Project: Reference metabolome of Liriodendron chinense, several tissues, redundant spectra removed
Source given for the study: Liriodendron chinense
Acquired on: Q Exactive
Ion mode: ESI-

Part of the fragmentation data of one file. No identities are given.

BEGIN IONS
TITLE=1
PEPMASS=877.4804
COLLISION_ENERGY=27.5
69.0333 5
71.0125 13
72.9918 1
73.0281 2
83.0126 2
85.0282 4
87.0075 3
89.0231 9
95.0127 1
97.0283 2
99.0076 1
101.0232 9
113.0234 4
119.0340 2
125.0235 2
125.0959 2
151.1120 2
161.0448 1
161.0963 4
179.1070 6
197.1176 34
198.1210 2
221.0663 2
241.1087 2
255.2327 46
256.2361 4
397.1367 3
877.4799 100
END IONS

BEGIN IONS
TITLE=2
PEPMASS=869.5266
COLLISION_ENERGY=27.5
61.9870 10
71.0125 8
84.0204 3
89.0232 6
96.9590 4
97.0284 4
97.0646 8
101.0231 6
111.0803 8
113.0234 4
116.9277 3
161.0447 3
171.1018 16
193.1227 9
197.1176 34
209.1173 5
211.1332 9
225.1493 13
235.0826 4
243.1597 7
253.0926 29
291.1966 25
293.2115 4
309.2071 66
310.2104 4
341.2331 100
342.2358 7
633.4373 5
END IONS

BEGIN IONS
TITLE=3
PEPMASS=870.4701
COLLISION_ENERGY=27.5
61.9870 100
END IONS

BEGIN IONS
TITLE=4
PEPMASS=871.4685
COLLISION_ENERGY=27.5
61.9870 6
71.0125 16
72.9918 2
73.0283 2
78.9576 2
80.9637 2
85.0281 3
87.0073 3
89.0230 12
97.0281 3
97.0646 3
101.0232 12
113.0233 5
119.0338 2
125.0232 2
151.1118 10
169.1225 66
170.1263 3
179.0544 2
191.0553 2
195.1014 2
213.1125 9
221.0662 2
277.2170 20
293.2109 3
305.1765 2
397.1350 2
871.4690 100
END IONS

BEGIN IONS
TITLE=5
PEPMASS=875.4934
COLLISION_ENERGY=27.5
61.9871 49
71.0126 15
78.9578 17
87.0076 26
88.0029 10
88.9868 38
89.0232 11
96.9593 9
105.0179 9
116.9276 38
131.0816 22
135.0450 13
171.1017 14
173.1037 17
179.0351 9
191.0550 9
211.1333 18
235.0818 13
253.0922 48
293.2125 100
294.2152 11
309.2069 11
327.2169 89
328.2214 10
545.2986 10
594.6614 9
700.4319 9
875.4983 36
END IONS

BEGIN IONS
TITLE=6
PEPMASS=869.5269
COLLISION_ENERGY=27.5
61.9871 8
71.0126 10
84.0204 5
89.0232 7
96.9592 5
97.0283 4
97.0647 7
101.0233 7
111.0804 9
116.9273 7
145.0607 5
146.0450 5
169.1228 5
171.1018 24
193.1227 8
197.1177 44
209.1173 5
211.1335 14
225.1490 12
235.0818 5
243.1602 5
253.0927 36
291.1965 24
309.2070 83
310.2101 6
341.2331 100
342.2379 7
633.4380 7
END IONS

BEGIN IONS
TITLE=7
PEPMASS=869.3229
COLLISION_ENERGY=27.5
109.0282 2
133.0284 2
135.0441 2
136.0156 2
137.0234 21
151.0027 5
151.0392 3
161.0235 6
164.0100 2
165.0184 100
166.0261 12
179.0341 22
180.0420 53
181.0498 32
194.0581 4
195.0294 2
195.0656 61
196.0690 3
209.0814 5
210.0527 9
225.0763 42
417.1553 8
594.2106 3
595.2181 15
596.2238 2
643.2376 4
773.2814 4
869.3269 2
END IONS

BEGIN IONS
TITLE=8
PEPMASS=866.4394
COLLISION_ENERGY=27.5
61.9870 100
END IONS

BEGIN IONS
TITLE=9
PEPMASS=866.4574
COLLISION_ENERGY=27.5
71.0125 8
78.9846 4
79.9561 100
80.9639 58
94.9796 11
101.0231 4
106.9797 3
122.9747 3
125.0232 3
134.9748 5
148.9906 4
152.9856 5
164.9854 9
169.1226 3
171.1018 7
206.9965 4
209.1177 4
225.0069 20
241.0022 4
255.2326 10
341.0545 6
425.1483 9
537.2723 6
637.3238 3
763.3936 23
764.3967 5
765.4100 10
781.4048 12
END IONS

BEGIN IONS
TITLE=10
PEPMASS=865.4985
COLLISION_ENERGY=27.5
61.9870 20
71.0125 10
78.9846 8
79.9560 21
80.9639 95
85.0283 5
87.0072 4
94.9796 22
96.9590 2
97.0282 2
101.0230 2
106.9795 5
122.9746 4
125.0232 6
134.9746 8
148.9903 10
152.9853 10
164.9855 19
206.9956 5
225.0069 38
255.2319 3
537.2720 2
609.2574 2
865.4979 100
END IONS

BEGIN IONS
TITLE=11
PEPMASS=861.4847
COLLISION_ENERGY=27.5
71.0125 29
73.0281 6
85.0282 8
87.0074 7
89.0232 20
97.0283 11
101.0232 20
109.0647 29
113.0232 11
119.0337 5
125.0233 9
135.0804 4
143.0341 4
163.1120 17
179.0556 5
181.1225 5
207.1020 100
208.1052 6
225.1127 36
235.0820 6
255.2326 85
256.2360 7
379.1246 8
397.1350 49
398.1382 4
415.1455 11
605.2446 5
861.4847 50
END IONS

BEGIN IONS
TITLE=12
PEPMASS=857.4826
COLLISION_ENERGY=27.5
61.9871 54
71.0125 14
78.9574 14
95.0002 12
101.0236 12
116.9273 100
117.9278 12
147.0805 11
152.9599 9
152.9953 14
197.1170 21
209.7616 12
211.1333 16
212.7557 10
253.0928 35
277.2170 23
293.2126 82
295.2261 25
304.0508 11
309.2069 34
343.2480 34
857.4721 45
END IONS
